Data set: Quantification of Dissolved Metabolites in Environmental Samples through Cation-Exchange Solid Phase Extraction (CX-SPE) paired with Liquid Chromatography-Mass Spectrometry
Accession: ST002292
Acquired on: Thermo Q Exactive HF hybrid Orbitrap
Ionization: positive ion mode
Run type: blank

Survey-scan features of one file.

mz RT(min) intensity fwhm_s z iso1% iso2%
250.025 14.36 3.0e4 38 - - -
121.966 14.36 1.5e4 206 - - -
380.874 14.36 1.3e4 9 - - -
254.980 14.38 1.7e4 41 - - -
401.887 14.38 1.4e4 10 - - -
85.051 14.43 1.4e4 24 - - -
167.997 14.45 1.7e4 14 - - -
86.097 14.45 1.4e4 25 - - -
239.149 14.45 1.3e4 72 - - -
318.300 14.45 1.3e4 15 - - -
140.986 14.49 8.4e4 65 - - -
276.962 14.51 1.6e4 30 - - -
105.045 14.54 5.3e4 14 - - -
376.849 14.54 1.3e4 13 - - -
114.055 14.54 1.3e4 17 - - -
346.054 14.56 3.4e4 14 - - -
302.905 14.56 2.5e4 13 - - -
244.933 14.56 1.5e4 52 - - -
196.941 14.58 7.1e4 14 - - -
290.907 14.58 1.3e4 10 - - -
172.922 14.59 1.8e4 15 - - -
134.966 14.61 7.3e4 14 - - -
262.912 14.61 3.8e4 15 - - -
368.036 14.61 2.1e4 12 - - -
268.925 14.61 1.6e4 9 - - -
276.898 14.63 7.4e4 15 - - -
404.844 14.63 1.4e4 11 - - -
164.107 14.64 1.3e4 54 - - -
298.880 14.66 5.3e4 14 - - -
338.871 14.66 2.3e4 17 - - -
466.004 14.66 1.6e4 10 - - -
254.916 14.66 1.4e4 12 - - -
90.055 14.66 1.3e4 34 - - -
270.885 14.68 7.6e4 19 - - -
310.877 14.68 3.7e4 23 - - -
396.847 14.68 2.1e4 13 - - -
442.859 14.68 1.8e4 17 - - -
220.887 14.69 3.8e4 13 - - -
418.828 14.69 2.1e4 11 - - -
360.867 14.69 1.8e4 60 - - -
